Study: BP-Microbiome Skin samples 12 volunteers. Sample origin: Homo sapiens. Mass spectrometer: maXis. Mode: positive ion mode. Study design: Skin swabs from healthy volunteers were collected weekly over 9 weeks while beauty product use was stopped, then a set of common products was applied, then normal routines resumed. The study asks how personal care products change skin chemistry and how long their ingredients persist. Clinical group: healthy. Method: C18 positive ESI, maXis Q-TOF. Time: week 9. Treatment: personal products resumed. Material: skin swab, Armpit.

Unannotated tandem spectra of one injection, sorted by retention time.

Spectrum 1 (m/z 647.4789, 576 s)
```
[115.115, 43%]
[117.090, 99%]
[117.121, 39%]
[163.098, 36%]
[173.153, 57%]
[175.132, 100%]
[288.836, 38%]
[310.271, 41%]
[412.848, 39%]
[478.749, 37%]
```

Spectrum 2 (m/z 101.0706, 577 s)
```
[84.684, 8%]
[101.071, 100%]
```

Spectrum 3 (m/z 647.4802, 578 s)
```
[115.113, 100%]
[118.098, 41%]
[173.154, 86%]
[174.145, 45%]
[174.185, 41%]
[175.137, 81%]
[226.953, 60%]
[261.203, 43%]
[367.023, 42%]
[644.380, 42%]
```

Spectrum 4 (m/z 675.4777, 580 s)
```
[88.983, 52%]
[117.093, 43%]
[157.127, 48%]
[173.157, 80%]
[186.123, 43%]
[280.196, 49%]
[283.264, 100%]
[283.741, 48%]
[293.205, 43%]
[571.375, 46%]
```

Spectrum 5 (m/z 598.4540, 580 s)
```
[143.166, 42%]
[158.964, 100%]
[173.058, 39%]
[191.904, 39%]
[226.947, 62%]
[278.183, 41%]
[402.753, 39%]
[430.969, 40%]
[442.878, 40%]
[504.708, 45%]
```

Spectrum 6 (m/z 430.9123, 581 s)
```
[90.977, 38%]
[114.143, 41%]
[158.965, 35%]
[226.954, 100%]
[226.986, 31%]
[260.009, 32%]
[319.215, 29%]
[344.783, 30%]
[362.920, 47%]
[428.305, 27%]
```

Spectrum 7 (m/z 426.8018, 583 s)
```
[90.977, 100%]
[132.997, 37%]
[217.931, 35%]
[218.918, 35%]
[258.876, 41%]
[288.834, 46%]
[310.829, 38%]
[330.837, 34%]
[358.881, 42%]
[425.283, 33%]
```

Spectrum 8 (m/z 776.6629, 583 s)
```
[117.091, 57%]
[213.183, 58%]
[233.172, 91%]
[281.249, 97%]
[309.283, 93%]
[490.016, 64%]
[496.395, 57%]
[636.988, 60%]
[669.462, 100%]
[776.663, 92%]
```

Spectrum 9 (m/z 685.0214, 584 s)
```
[99.081, 87%]
[101.096, 57%]
[115.115, 100%]
[117.093, 94%]
[173.153, 63%]
[185.135, 69%]
[241.201, 53%]
[298.745, 85%]
[347.279, 65%]
[685.017, 75%]
```

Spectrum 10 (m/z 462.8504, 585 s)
```
[90.976, 55%]
[113.133, 47%]
[158.960, 47%]
[226.954, 100%]
[261.100, 36%]
[284.820, 53%]
[328.038, 38%]
[371.224, 42%]
[413.289, 44%]
[449.087, 46%]
```

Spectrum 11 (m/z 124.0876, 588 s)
```
[115.953, 8%]
[124.087, 100%]
```

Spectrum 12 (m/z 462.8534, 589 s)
```
[85.103, 35%]
[90.974, 77%]
[92.984, 42%]
[117.097, 32%]
[158.969, 91%]
[226.952, 100%]
[282.888, 30%]
[294.939, 32%]
[421.370, 29%]
[444.728, 32%]
```

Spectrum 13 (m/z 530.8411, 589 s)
```
[133.086, 33%]
[158.963, 81%]
[184.902, 38%]
[190.913, 34%]
[226.950, 100%]
[226.995, 59%]
[283.266, 38%]
[344.768, 30%]
[362.929, 36%]
[515.243, 40%]
```

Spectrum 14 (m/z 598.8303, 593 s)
```
[158.961, 61%]
[178.118, 38%]
[184.886, 38%]
[226.952, 100%]
[328.045, 40%]
[346.784, 54%]
[350.878, 46%]
[362.919, 40%]
[398.999, 42%]
[418.811, 44%]
```

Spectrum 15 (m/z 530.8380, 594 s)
```
[91.980, 28%]
[114.133, 24%]
[158.968, 40%]
[184.894, 30%]
[226.952, 100%]
[227.960, 23%]
[296.872, 23%]
[418.785, 24%]
[493.454, 24%]
[528.275, 28%]
```

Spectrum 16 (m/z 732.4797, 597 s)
```
[135.080, 24%]
[226.955, 39%]
[233.097, 28%]
[273.255, 28%]
[314.816, 23%]
[698.482, 100%]
[698.981, 89%]
[699.480, 41%]
[700.000, 46%]
[700.482, 38%]
```

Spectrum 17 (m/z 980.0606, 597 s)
```
[174.939, 78%]
[220.938, 45%]
[226.954, 100%]
[238.138, 55%]
[290.830, 45%]
[292.915, 55%]
[300.920, 46%]
[310.895, 55%]
[414.765, 48%]
[856.621, 54%]
```

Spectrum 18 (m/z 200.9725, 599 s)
```
[141.939, 35%]
[141.959, 30%]
[143.962, 32%]
[153.959, 32%]
[158.961, 33%]
[160.952, 30%]
[161.969, 47%]
[176.973, 48%]
[177.959, 46%]
[200.970, 100%]
```

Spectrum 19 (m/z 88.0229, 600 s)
```
[79.018, 100%]
[86.005, 47%]
[88.023, 85%]
```
